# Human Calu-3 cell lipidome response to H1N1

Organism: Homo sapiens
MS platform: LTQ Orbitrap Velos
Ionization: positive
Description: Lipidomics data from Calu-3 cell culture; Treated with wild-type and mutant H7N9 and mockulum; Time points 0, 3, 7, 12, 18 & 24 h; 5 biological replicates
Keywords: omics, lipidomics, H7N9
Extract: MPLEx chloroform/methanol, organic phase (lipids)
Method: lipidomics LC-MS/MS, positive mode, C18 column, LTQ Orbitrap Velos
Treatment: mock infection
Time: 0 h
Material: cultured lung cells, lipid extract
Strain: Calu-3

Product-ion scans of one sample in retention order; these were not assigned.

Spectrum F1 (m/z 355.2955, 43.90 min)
[
103.1246[2.6%]
105.0709[5.8%]
117.0571[5.2%]
131.0537[4.0%]
141.0679[2.9%]
145.0677[8.3%]
157.1179[3.2%]
159.1001[7.0%]
169.1609[2.9%]
171.0484[4.1%]
173.1083[4.5%]
175.1050[5.1%]
183.1319[4.3%]
197.1833[7.6%]
211.1533[3.0%]
225.1879[2.9%]
239.1718[3.1%]
253.2410[5.1%]
255.1928[10.6%]
267.2964[16.3%]
269.2224[7.1%]
283.2286[6.7%]
295.2670[2.4%]
297.2204[4.7%]
299.1816[3.3%]
311.1230[2.7%]
337.2465[100.0%]
338.2572[7.9%]
]

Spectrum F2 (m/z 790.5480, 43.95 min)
[
183.9595[8.4%]
185.1032[5.2%]
271.0020[5.2%]
397.2733[4.8%]
409.4063[6.2%]
432.3747[5.2%]
434.7298[7.4%]
435.4135[8.5%]
463.3098[19.8%]
498.3000[4.6%]
530.1976[5.6%]
572.2848[10.2%]
591.3290[19.1%]
600.0882[4.9%]
605.6358[100.0%]
649.3539[12.8%]
667.6248[6.4%]
687.5380[6.0%]
704.2089[4.7%]
705.4540[14.3%]
716.5551[5.0%]
731.6517[38.8%]
732.9540[5.5%]
747.6024[8.1%]
755.2903[5.4%]
772.7424[53.7%]
773.7355[22.4%]
781.3002[7.9%]
]

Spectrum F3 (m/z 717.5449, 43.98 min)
[
163.1335[2.1%]
183.9683[100.0%]
195.0415[4.1%]
217.1691[14.6%]
219.2466[6.3%]
341.1390[7.2%]
482.2326[15.4%]
522.3459[7.8%]
588.4209[2.2%]
644.3755[5.0%]
657.3431[2.4%]
675.3319[2.3%]
693.2361[2.1%]
699.5198[28.6%]
700.4845[13.2%]
]

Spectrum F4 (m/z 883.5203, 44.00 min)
[
283.0178[2.3%]
293.1808[2.8%]
311.1537[5.6%]
313.3588[3.8%]
361.9275[2.0%]
367.2664[17.1%]
475.5427[2.0%]
537.3280[3.5%]
538.4045[2.3%]
621.7897[3.5%]
623.5315[100.0%]
645.2673[2.7%]
692.0013[3.2%]
704.0925[2.1%]
705.0240[2.3%]
711.4729[2.1%]
734.9061[2.7%]
784.5820[2.2%]
785.4900[3.0%]
796.6725[6.7%]
798.5947[22.8%]
822.9454[3.3%]
824.7190[3.2%]
827.2112[6.4%]
852.0470[4.5%]
856.7151[5.5%]
865.7155[4.2%]
]

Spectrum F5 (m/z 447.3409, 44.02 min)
[
139.0724[7.8%]
141.1285[64.1%]
166.9284[11.5%]
173.1300[7.7%]
224.0131[7.6%]
289.0304[95.1%]
291.2195[6.3%]
307.0795[100.0%]
307.7358[14.4%]
321.1141[8.9%]
335.1800[10.7%]
349.1587[11.7%]
359.1874[7.1%]
362.0367[21.3%]
362.9306[6.6%]
364.7880[5.1%]
372.2122[6.1%]
373.3769[7.1%]
376.1605[5.3%]
387.1664[28.7%]
388.1883[5.0%]
391.0478[67.9%]
405.9898[7.6%]
420.8571[11.7%]
429.2057[55.1%]
429.9501[6.3%]
431.1235[26.3%]
433.0821[4.9%]
]

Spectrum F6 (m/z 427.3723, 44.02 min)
[
101.0584[51.9%]
101.9729[2.0%]
106.8785[2.2%]
107.1265[2.4%]
111.0425[100.0%]
129.0527[63.4%]
140.9224[2.3%]
143.1577[2.1%]
147.0631[8.3%]
176.8527[2.3%]
269.2065[4.1%]
295.1486[2.9%]
345.1455[2.3%]
]

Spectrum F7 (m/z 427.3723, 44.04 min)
[
111.0420[3.5%]
128.9583[10.0%]
141.0924[2.2%]
268.3163[2.9%]
269.1492[100.0%]
287.1830[23.3%]
367.1768[2.7%]
409.2710[16.1%]
410.3577[4.5%]
]

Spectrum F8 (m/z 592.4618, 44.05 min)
[
104.1056[100.0%]
124.9981[3.5%]
184.0706[18.0%]
592.4609[43.4%]
]

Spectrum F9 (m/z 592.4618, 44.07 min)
[
184.0172[15.3%]
237.1816[6.8%]
333.3295[5.3%]
391.3193[7.0%]
395.2737[7.8%]
420.0786[6.2%]
474.1789[8.2%]
505.3540[19.3%]
507.0776[14.0%]
515.3400[22.0%]
522.2222[16.9%]
531.4185[19.2%]
532.5312[16.9%]
533.5106[22.6%]
534.5687[13.9%]
535.2610[5.8%]
547.4755[8.4%]
548.5920[13.8%]
549.2720[6.7%]
557.4364[9.3%]
562.8607[8.6%]
573.5014[16.9%]
574.3815[100.0%]
575.3314[52.1%]
575.9906[8.2%]
583.1514[7.2%]
583.8333[6.6%]
584.5538[11.4%]
]

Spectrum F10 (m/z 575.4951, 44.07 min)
[
93.0687[10.8%]
95.0843[48.1%]
97.0636[2.2%]
97.1000[30.9%]
107.0841[11.7%]
109.0998[33.0%]
111.0788[4.1%]
111.1153[14.0%]
113.0945[3.6%]
121.0995[38.8%]
123.1152[19.6%]
125.1309[2.6%]
135.1149[37.8%]
137.1304[12.1%]
139.1098[2.0%]
149.1303[20.9%]
151.1460[5.7%]
153.1251[3.2%]
163.1457[9.1%]
165.1614[3.9%]
167.1402[1.9%]
177.1613[4.2%]
191.1765[1.7%]
219.2069[10.2%]
237.2177[25.8%]
247.2383[8.7%]
265.2485[22.9%]
575.4957[100.0%]
]

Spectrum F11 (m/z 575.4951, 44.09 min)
[
121.0788[8.6%]
135.0168[17.9%]
149.1061[8.0%]
165.1432[9.3%]
177.1357[5.5%]
187.1079[4.8%]
219.1913[20.5%]
237.1526[73.1%]
238.1617[9.8%]
247.1817[22.3%]
248.1447[5.0%]
265.1973[100.0%]
266.2772[10.4%]
293.2819[12.3%]
303.2723[7.6%]
321.2375[38.9%]
481.3343[4.5%]
499.3889[5.7%]
501.4854[32.9%]
502.4087[8.5%]
515.4937[7.8%]
516.4662[4.5%]
517.4988[5.4%]
518.3686[5.5%]
539.6972[4.7%]
557.5049[18.2%]
558.5367[13.4%]
559.4818[8.3%]
]

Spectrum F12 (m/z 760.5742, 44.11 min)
[
184.0113[100.0%]
281.0333[3.4%]
283.1078[2.4%]
429.0364[2.5%]
496.4766[3.9%]
503.1037[2.7%]
504.3033[5.0%]
505.1667[4.4%]
522.4572[3.5%]
547.3606[3.2%]
575.7130[9.7%]
606.4944[2.4%]
619.6848[11.0%]
690.1976[2.1%]
701.3136[3.0%]
702.5024[3.2%]
742.5576[38.2%]
743.4369[8.4%]
751.9944[3.3%]
]

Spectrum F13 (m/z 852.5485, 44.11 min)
[
91.0333[3.3%]
97.0012[3.4%]
124.9426[3.9%]
146.9798[6.7%]
184.0705[100.0%]
191.1950[3.5%]
207.9951[4.9%]
208.9074[3.3%]
212.2618[4.1%]
286.9869[9.5%]
304.9969[4.4%]
362.2388[3.3%]
385.9060[3.3%]
404.0670[3.4%]
416.1718[4.8%]
478.0584[3.3%]
507.2031[3.5%]
613.1917[4.5%]
615.6951[3.9%]
634.3423[7.0%]
667.4526[5.2%]
747.2133[3.8%]
749.0728[3.3%]
765.4356[5.6%]
768.0723[4.1%]
792.4823[5.2%]
793.5894[6.6%]
850.4407[3.9%]
]

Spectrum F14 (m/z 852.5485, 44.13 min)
[
184.1032[10.9%]
287.0419[100.0%]
320.3695[9.4%]
370.4155[13.3%]
387.0150[9.9%]
461.5383[8.7%]
524.2087[14.4%]
576.5936[8.8%]
588.5510[13.7%]
597.0952[18.2%]
602.5074[30.8%]
634.4604[54.3%]
653.5096[9.2%]
667.7061[56.7%]
669.3264[10.6%]
699.3960[10.0%]
754.8361[13.1%]
765.5280[50.0%]
767.5457[17.7%]
781.3110[9.0%]
792.6332[18.0%]
793.6616[83.2%]
794.4928[9.2%]
795.4420[9.6%]
796.5289[13.1%]
797.2551[9.5%]
825.3181[9.1%]
834.4844[32.4%]
]

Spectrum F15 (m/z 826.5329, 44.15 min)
[
184.0803[14.1%]
484.2044[5.6%]
490.6008[7.9%]
508.4691[8.8%]
516.2632[4.1%]
606.4318[24.7%]
608.6271[6.8%]
619.7226[5.1%]
620.6318[4.6%]
625.7496[7.4%]
627.6996[4.3%]
632.6688[3.8%]
641.6152[38.5%]
643.8021[4.7%]
646.5397[83.2%]
659.6831[10.9%]
685.6927[13.4%]
707.5891[4.9%]
739.5945[15.8%]
755.4592[8.4%]
766.3278[6.8%]
767.6486[40.0%]
782.9688[8.5%]
784.5397[5.9%]
790.7788[12.8%]
796.2946[4.3%]
808.5779[100.0%]
826.5234[76.3%]
]

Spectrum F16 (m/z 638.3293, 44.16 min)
[
184.0703[100.0%]
185.0740[30.6%]
186.0745[11.6%]
283.2593[5.4%]
311.2899[6.9%]
337.0173[4.1%]
338.0205[3.2%]
393.0792[8.8%]
394.0854[8.3%]
394.8476[2.6%]
470.1117[3.7%]
525.1687[10.3%]
526.1743[36.7%]
581.2305[7.6%]
582.2363[76.4%]
]

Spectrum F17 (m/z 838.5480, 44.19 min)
[
96.9800[7.3%]
176.0877[7.4%]
184.0701[100.0%]
207.9949[27.2%]
219.1709[33.5%]
235.9886[8.3%]
298.0767[8.7%]
328.0839[10.5%]
384.1470[35.5%]
402.1573[99.6%]
444.3326[6.8%]
546.2540[22.2%]
574.3177[12.3%]
602.3112[59.5%]
620.3195[60.8%]
628.7626[9.3%]
631.5610[12.0%]
724.4781[6.7%]
730.3214[7.4%]
819.9489[7.8%]
]

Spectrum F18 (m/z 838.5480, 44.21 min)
[
269.1579[5.7%]
270.1635[5.8%]
328.0253[10.1%]
384.2437[16.6%]
402.2129[55.1%]
534.3789[5.5%]
546.3468[25.1%]
564.1249[7.0%]
574.5161[9.0%]
600.5930[5.4%]
602.3909[77.1%]
603.6232[15.9%]
620.3496[100.0%]
631.5736[8.5%]
634.8223[5.5%]
653.6647[33.3%]
679.5306[5.4%]
734.6410[4.8%]
735.4749[7.5%]
740.6053[12.8%]
751.5198[26.9%]
778.5214[9.2%]
779.6090[31.2%]
782.5380[14.7%]
790.7157[8.1%]
810.6135[6.2%]
818.4543[5.0%]
820.4885[29.1%]
]

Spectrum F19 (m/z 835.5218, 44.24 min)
[
90.9231[6.2%]
94.0160[5.3%]
106.9922[6.0%]
131.0840[6.1%]
155.0078[10.6%]
184.0706[74.9%]
207.9952[13.3%]
223.8951[5.5%]
310.2806[6.0%]
368.8467[6.7%]
470.7806[6.1%]
619.8929[6.6%]
652.5364[9.9%]
652.5681[9.8%]
718.3602[6.1%]
747.4688[9.1%]
748.4838[100.0%]
763.8080[5.8%]
]

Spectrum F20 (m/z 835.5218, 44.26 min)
[
209.1676[9.4%]
285.0200[10.0%]
393.0594[6.8%]
467.1474[6.5%]
497.3665[8.4%]
505.2487[6.8%]
506.2314[5.7%]
553.3547[7.6%]
607.4839[7.2%]
618.3405[12.9%]
628.6815[6.8%]
650.6710[8.0%]
652.6230[6.6%]
695.1318[5.7%]
698.8789[5.8%]
711.2787[7.1%]
737.6371[10.4%]
747.4519[9.2%]
748.5753[100.0%]
749.2690[12.9%]
750.5438[11.3%]
775.8353[26.0%]
776.7106[35.1%]
777.5122[7.0%]
788.5566[6.4%]
792.2759[16.9%]
817.5167[31.6%]
818.5873[24.1%]
]

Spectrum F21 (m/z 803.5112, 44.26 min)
[
155.0085[5.3%]
184.0707[100.0%]
185.0739[11.7%]
227.1758[2.4%]
269.2234[2.7%]
293.2228[8.3%]
311.2327[20.0%]
339.2847[52.9%]
385.2688[14.8%]
465.2318[3.3%]
803.5161[15.6%]
]

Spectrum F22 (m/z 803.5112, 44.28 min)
[
184.0677[17.4%]
253.2900[4.7%]
269.2735[6.6%]
293.1820[5.5%]
311.1910[11.3%]
337.1764[4.7%]
339.2642[47.3%]
385.3496[47.7%]
447.1847[4.8%]
465.2526[7.8%]
475.4753[4.9%]
491.7027[4.5%]
499.4153[4.2%]
538.9794[6.7%]
553.5422[4.3%]
641.4607[4.3%]
649.5400[9.8%]
685.7207[3.7%]
701.5282[4.1%]
705.5468[4.5%]
716.7272[5.6%]
729.4517[4.7%]
771.4417[4.0%]
772.5532[4.2%]
779.4404[6.5%]
782.7616[3.7%]
785.5907[100.0%]
786.8840[7.3%]
]

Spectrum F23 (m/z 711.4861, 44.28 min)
[
91.0531[2.1%]
93.0687[8.5%]
95.0843[22.0%]
97.0999[8.2%]
98.9829[22.4%]
107.0841[9.5%]
109.0997[13.2%]
111.1153[3.2%]
121.0995[21.0%]
123.1151[6.9%]
135.1149[17.6%]
136.9979[15.1%]
137.1306[3.8%]
139.0135[3.8%]
149.1302[6.8%]
155.0082[100.0%]
163.1460[2.9%]
181.0234[2.1%]
184.0702[3.7%]
195.0387[4.6%]
211.0335[31.4%]
219.2072[2.6%]
237.2174[3.7%]
247.2386[2.1%]
265.2489[3.5%]
373.2080[2.8%]
711.4835[2.4%]
]

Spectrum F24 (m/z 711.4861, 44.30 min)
[
155.0142[22.3%]
177.1555[5.8%]
205.1596[5.3%]
211.0261[19.8%]
237.2311[24.7%]
247.2887[12.7%]
257.2286[11.6%]
265.3093[33.4%]
275.3082[18.3%]
285.3003[9.9%]
293.2426[7.1%]
303.3422[25.8%]
311.2974[5.4%]
321.3770[12.1%]
373.3276[19.9%]
391.3077[17.4%]
401.3812[13.8%]
419.2773[12.3%]
429.4135[5.4%]
447.3787[20.0%]
457.3231[11.8%]
475.3486[29.8%]
501.6006[7.7%]
575.6552[100.0%]
576.5662[15.2%]
613.6322[6.0%]
655.5664[7.6%]
693.5636[6.8%]
]

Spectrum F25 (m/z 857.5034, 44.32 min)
[
264.8804[2.1%]
282.9384[100.0%]
575.4973[38.1%]
593.3181[2.4%]
597.5903[49.6%]
615.5969[6.5%]
770.5834[2.7%]
839.6727[3.8%]
]

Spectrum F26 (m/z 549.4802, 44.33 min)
[
93.0687[5.8%]
95.0843[37.2%]
97.0999[14.9%]
99.0792[4.2%]
107.0842[5.4%]
109.0997[29.0%]
111.0790[2.8%]
111.1153[5.3%]
121.0995[25.8%]
123.1152[18.6%]
125.0944[6.8%]
125.1309[2.1%]
127.1097[1.6%]
135.1149[23.7%]
137.1305[11.7%]
139.1098[7.5%]
149.1303[8.9%]
151.1460[3.2%]
163.1456[2.7%]
177.1611[1.9%]
209.1862[1.6%]
219.2073[14.8%]
237.2177[12.9%]
239.2332[11.6%]
313.2672[1.5%]
377.3919[4.0%]
395.4012[1.5%]
549.4797[100.0%]
]

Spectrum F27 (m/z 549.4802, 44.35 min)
[
121.0139[9.1%]
123.0743[7.8%]
135.1133[17.0%]
137.0840[7.2%]
138.9734[5.3%]
149.0565[10.6%]
191.1574[5.5%]
209.1790[6.1%]
219.2341[38.0%]
221.1375[6.2%]
237.1503[100.0%]
239.2489[44.4%]
275.2537[6.8%]
293.2611[9.3%]
313.3224[37.3%]
377.4465[6.2%]
395.4812[11.5%]
398.9617[5.1%]
473.3186[5.1%]
475.5367[9.4%]
489.3280[12.5%]
491.5099[5.6%]
506.3216[5.2%]
514.0168[4.8%]
531.3425[75.2%]
532.2719[20.6%]
540.4491[14.0%]
541.1962[9.6%]
]

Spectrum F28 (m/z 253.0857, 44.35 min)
[
90.9144[3.7%]
95.0844[6.7%]
98.9827[3.6%]
108.9250[45.3%]
109.0993[6.8%]
111.1159[3.4%]
116.9664[37.7%]
123.1149[6.3%]
126.9351[12.3%]
132.9611[20.5%]
137.1327[2.4%]
150.9534[14.2%]
150.9699[4.5%]
168.9815[100.0%]
193.0000[18.0%]
193.1207[3.3%]
195.0330[42.9%]
196.1680[4.0%]
197.1142[2.8%]
207.2086[3.0%]
211.0265[9.3%]
217.1927[5.0%]
229.9202[26.9%]
235.1227[3.7%]
235.1469[3.3%]
235.1625[4.9%]
235.2013[5.6%]
239.9159[7.0%]
]

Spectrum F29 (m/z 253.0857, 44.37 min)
[
97.0616[2.7%]
133.0546[3.4%]
137.1541[2.4%]
139.1168[2.3%]
151.1598[2.3%]
165.1607[3.4%]
169.0803[3.4%]
173.1803[2.5%]
175.0551[8.2%]
181.1348[2.3%]
183.2060[4.1%]
193.0829[33.6%]
195.0551[100.0%]
197.1485[5.2%]
209.2502[3.0%]
211.0050[71.3%]
217.1898[16.5%]
235.1555[68.3%]
]

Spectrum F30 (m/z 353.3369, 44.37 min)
[
93.9926[5.2%]
95.0841[15.2%]
97.0999[17.4%]
107.0833[5.1%]
109.0997[19.3%]
111.1157[12.8%]
114.9071[4.9%]
116.9659[11.0%]
121.0997[6.5%]
123.1149[13.0%]
137.1307[11.4%]
145.0041[4.8%]
151.1459[11.2%]
159.0125[7.3%]
177.0058[6.7%]
192.8220[5.1%]
203.8517[5.6%]
231.7920[4.8%]
235.1248[4.9%]
265.1358[7.8%]
283.1574[8.3%]
285.2744[100.0%]
330.9146[17.3%]
335.2857[5.1%]
]

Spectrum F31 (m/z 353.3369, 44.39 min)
[
137.0341[2.7%]
213.1961[2.6%]
225.1222[2.3%]
265.2365[6.4%]
267.2927[3.7%]
279.2402[3.2%]
283.2864[7.0%]
285.2227[100.0%]
293.1305[3.7%]
294.3690[2.3%]
307.2034[4.1%]
309.2783[2.4%]
311.0614[2.4%]
317.2278[7.4%]
335.2373[33.9%]
336.2040[3.0%]
]

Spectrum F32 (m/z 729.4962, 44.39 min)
[
146.9801[2.6%]
155.0075[4.7%]
184.0704[100.0%]
185.0740[13.9%]
189.1240[3.1%]
339.2838[3.9%]
511.2604[16.1%]
512.2639[5.0%]
687.3770[4.3%]
714.4028[3.4%]
]

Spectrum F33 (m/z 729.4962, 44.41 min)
[
183.9879[51.9%]
185.0923[9.1%]
237.2582[9.7%]
311.2039[26.1%]
313.2436[9.7%]
337.3293[12.4%]
339.3090[13.6%]
353.2599[7.5%]
483.4290[8.6%]
511.3037[45.3%]
512.2605[12.8%]
523.3822[11.6%]
585.8954[11.1%]
596.5487[9.8%]
599.3090[7.9%]
600.5159[8.5%]
615.4729[7.5%]
616.3099[8.6%]
669.5251[28.7%]
670.5590[28.6%]
671.5668[24.9%]
673.2990[22.8%]
687.4823[33.9%]
694.7040[9.1%]
697.4907[9.6%]
711.4138[100.0%]
712.5494[19.9%]
714.6589[15.7%]
]

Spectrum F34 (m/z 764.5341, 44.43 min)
[
184.0365[19.9%]
186.0728[3.9%]
267.2376[9.9%]
339.2289[12.2%]
375.4330[5.0%]
443.2138[5.8%]
463.4363[3.7%]
500.3725[4.3%]
578.9313[5.9%]
579.6708[12.2%]
605.6610[3.8%]
615.5469[7.0%]
622.2429[3.6%]
623.5062[100.0%]
667.6056[9.3%]
681.6401[4.1%]
688.6377[3.5%]
690.6320[7.7%]
705.5109[16.9%]
706.5479[7.1%]
719.9183[4.3%]
729.3792[4.9%]
731.1650[3.6%]
734.8704[6.4%]
746.5298[68.5%]
747.5695[8.7%]
756.1417[4.7%]
759.4602[7.8%]
]

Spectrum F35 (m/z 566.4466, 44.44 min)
[
104.1055[100.0%]
124.9982[3.5%]
184.0703[16.1%]
566.4456[40.6%]
]

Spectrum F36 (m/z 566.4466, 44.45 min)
[
293.2892[8.7%]
318.1140[12.4%]
371.0926[14.5%]
372.0074[20.2%]
395.1728[8.8%]
396.2596[8.5%]
408.4400[16.4%]
421.1110[12.2%]
425.3870[10.4%]
429.4289[14.1%]
452.4455[12.4%]
478.6627[8.5%]
489.2765[8.2%]
490.3311[10.6%]
504.0602[24.4%]
506.0459[17.3%]
507.4015[38.1%]
508.4180[28.7%]
509.6958[8.9%]
510.3210[16.5%]
521.9506[20.0%]
523.3248[10.0%]
528.2641[9.7%]
530.3423[12.3%]
531.1573[9.5%]
548.3276[100.0%]
549.3861[93.3%]
550.3459[12.2%]
]

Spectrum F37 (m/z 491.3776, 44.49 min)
[
227.2721[6.7%]
254.1467[5.5%]
269.1680[7.3%]
270.1033[7.5%]
306.1567[5.7%]
315.3286[6.3%]
340.7434[5.6%]
342.2867[5.7%]
389.1864[6.7%]
390.0123[5.6%]
393.1187[7.0%]
401.2893[16.5%]
403.3430[7.8%]
405.2484[8.9%]
422.3539[6.1%]
429.4385[7.5%]
430.4307[5.4%]
431.2730[30.0%]
435.4396[6.4%]
446.3647[10.5%]
448.4515[10.9%]
453.2185[6.5%]
455.2281[17.1%]
462.0836[11.1%]
464.9854[5.5%]
473.4270[100.0%]
474.2365[31.8%]
483.0077[6.7%]
]

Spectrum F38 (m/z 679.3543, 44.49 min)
[
133.0842[17.8%]
184.0704[100.0%]
185.0751[13.9%]
260.1517[8.1%]
291.2255[8.4%]
292.2323[8.8%]
475.0201[6.9%]
482.4182[6.7%]
576.6707[6.5%]
595.7399[6.6%]
]

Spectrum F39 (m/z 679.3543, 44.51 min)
[
183.9858[13.8%]
219.1795[4.8%]
265.1544[4.3%]
309.2914[11.7%]
339.2255[7.4%]
455.4205[5.2%]
487.3610[4.2%]
488.2771[7.8%]
491.4203[5.1%]
497.3675[9.9%]
520.1825[4.9%]
538.5073[4.9%]
561.5172[7.6%]
564.5992[4.3%]
613.4532[5.6%]
618.5294[13.0%]
619.4670[13.6%]
621.3361[14.3%]
623.4305[4.7%]
629.5070[5.2%]
634.3419[10.1%]
634.9940[7.3%]
652.4260[6.0%]
656.9559[10.9%]
661.4386[48.4%]
662.5194[100.0%]
663.1786[5.5%]
670.4166[11.9%]
]

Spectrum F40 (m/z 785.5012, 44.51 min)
[
91.0530[16.3%]
93.0687[14.8%]
95.0843[19.2%]
98.9829[20.0%]
105.0684[14.7%]
107.0841[12.8%]
109.0997[13.3%]
117.0682[12.3%]
119.0839[14.0%]
121.0994[17.7%]
129.0681[8.5%]
131.0837[19.8%]
133.0992[12.0%]
135.1149[16.4%]
136.9978[13.4%]
143.0833[8.3%]
145.0990[12.2%]
155.0081[100.0%]
157.0988[6.7%]
159.1143[8.8%]
171.1142[9.0%]
173.1295[6.9%]
184.0704[54.9%]
211.0333[45.8%]
265.2483[11.2%]
401.2385[7.9%]
475.2735[8.2%]
785.5004[51.5%]
]

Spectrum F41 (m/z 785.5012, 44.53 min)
[
184.0803[7.8%]
187.1010[5.1%]
211.0418[11.9%]
223.0909[4.5%]
225.0599[5.8%]
237.1433[11.5%]
265.0798[8.2%]
279.2157[6.8%]
293.2539[8.6%]
303.2195[15.4%]
311.1900[8.7%]
321.2289[9.8%]
339.3424[18.7%]
349.2079[15.8%]
367.2607[12.1%]
401.3270[4.4%]
429.1286[5.6%]
457.3725[10.8%]
475.2756[100.0%]
503.2843[18.3%]
517.3816[7.0%]
529.3266[15.6%]
631.5670[4.7%]
649.5348[32.1%]
725.4812[5.8%]
726.5693[14.4%]
767.5697[41.1%]
768.6504[4.6%]
]

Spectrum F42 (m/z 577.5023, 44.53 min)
[
93.0687[12.7%]
95.0843[65.8%]
96.0875[16.6%]
97.0999[36.8%]
98.1033[9.7%]
107.0840[13.0%]
109.0997[47.8%]
110.1028[14.5%]
111.1153[19.3%]
121.0995[46.3%]
122.1027[20.0%]
123.1152[25.4%]
124.1185[7.3%]
135.1148[49.0%]
136.1182[18.0%]
137.1304[14.5%]
138.1339[6.9%]
149.1302[22.6%]
150.1337[10.0%]
151.1455[7.0%]
163.1458[9.2%]
220.2113[6.7%]
237.2177[15.7%]
238.2213[15.6%]
247.2385[7.1%]
265.2490[19.9%]
266.2522[13.0%]
577.5038[100.0%]
]

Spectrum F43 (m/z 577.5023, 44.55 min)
[
123.0619[11.1%]
149.0839[16.1%]
165.1662[13.5%]
219.1503[21.0%]
237.1618[41.1%]
238.1419[63.4%]
239.2350[16.8%]
247.2409[26.5%]
265.2645[44.2%]
266.2877[87.7%]
267.2021[19.1%]
321.3470[22.1%]
322.2339[15.5%]
339.3562[9.7%]
457.2097[9.9%]
479.4445[14.9%]
483.4704[10.4%]
484.5111[11.1%]
491.8929[13.8%]
502.5104[25.4%]
503.4478[23.5%]
517.3787[13.2%]
518.1378[10.0%]
542.3266[10.9%]
559.4509[100.0%]
560.4481[55.0%]
561.3577[14.9%]
569.1711[48.5%]
]

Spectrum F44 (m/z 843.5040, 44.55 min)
[
91.0531[9.1%]
93.0688[6.5%]
95.0843[7.6%]
105.0684[4.8%]
107.0843[4.4%]
117.0686[4.6%]
119.0838[4.9%]
120.9645[24.6%]
121.0996[6.5%]
131.0840[4.7%]
133.0992[3.8%]
135.1148[3.9%]
145.0995[3.9%]
176.9898[45.3%]
184.0708[10.8%]
195.0000[41.3%]
339.2846[90.2%]
379.2778[9.0%]
385.2684[19.7%]
407.2502[16.7%]
425.2607[21.6%]
441.2311[31.3%]
459.2419[72.9%]
487.2146[51.5%]
505.2249[100.0%]
533.2761[5.0%]
579.2600[5.8%]
843.4973[13.1%]
]

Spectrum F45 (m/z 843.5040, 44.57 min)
[
425.3590[2.3%]
441.3497[9.9%]
459.2369[43.9%]
487.2820[16.6%]
505.2476[68.5%]
825.5509[100.0%]
]

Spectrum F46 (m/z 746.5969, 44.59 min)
[
184.0483[100.0%]
364.2748[40.4%]
383.3427[12.9%]
547.4215[5.4%]
561.6118[6.1%]
605.5756[14.7%]
686.4130[4.0%]
687.5605[9.2%]
703.5857[2.4%]
728.7007[16.1%]
729.6144[11.8%]
]

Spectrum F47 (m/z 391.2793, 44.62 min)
[
113.1235[24.9%]
148.9997[77.5%]
166.9872[16.7%]
261.2036[19.5%]
279.0997[100.0%]
373.2892[7.0%]
]

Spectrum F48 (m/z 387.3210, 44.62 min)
[
95.0843[100.0%]
97.0999[44.0%]
103.0529[2.9%]
105.0685[39.6%]
109.0997[66.1%]
111.1153[24.2%]
121.0631[15.0%]
123.1152[37.6%]
125.1307[3.9%]
137.1305[15.9%]
151.1457[5.3%]
165.1615[2.7%]
193.1920[2.6%]
249.2537[5.8%]
267.2643[14.5%]
]

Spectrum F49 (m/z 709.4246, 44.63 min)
[
120.0238[6.0%]
133.0842[14.2%]
146.9800[11.4%]
184.0707[100.0%]
185.0739[18.2%]
200.9899[5.2%]
228.0851[6.0%]
262.2491[8.9%]
277.2073[6.4%]
283.9154[4.8%]
383.4688[4.9%]
491.0645[5.7%]
520.3364[5.2%]
526.4481[20.3%]
563.6071[5.9%]
577.1248[5.5%]
623.9260[5.2%]
645.5266[6.6%]
650.4435[9.7%]
]

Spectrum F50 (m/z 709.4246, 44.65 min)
[
184.0252[18.0%]
284.1531[5.8%]
380.2544[8.2%]
465.2087[9.7%]
482.3730[100.0%]
483.3612[46.9%]
484.0061[6.1%]
511.1033[10.5%]
521.3243[5.7%]
524.7037[7.7%]
529.1729[11.5%]
563.5215[7.7%]
589.5898[10.9%]
597.3661[7.1%]
611.6407[12.1%]
620.2856[9.3%]
631.8425[9.9%]
637.2231[7.2%]
640.5323[5.7%]
647.3724[7.8%]
649.3282[13.0%]
650.5453[35.3%]
667.1470[6.6%]
673.8082[6.5%]
677.8688[8.5%]
691.1083[27.9%]
692.3900[54.0%]
700.4078[15.7%]
]

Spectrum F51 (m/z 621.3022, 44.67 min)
[
215.0980[5.1%]
225.1123[5.4%]
239.0976[3.4%]
241.1944[7.6%]
271.1655[17.9%]
279.1404[8.0%]
295.1469[3.0%]
335.1409[19.3%]
337.2850[3.4%]
377.2738[2.3%]
415.1890[21.9%]
433.1947[14.9%]
453.2673[7.1%]
509.2249[44.1%]
565.2448[100.0%]
603.5303[5.8%]
613.0983[2.8%]
]
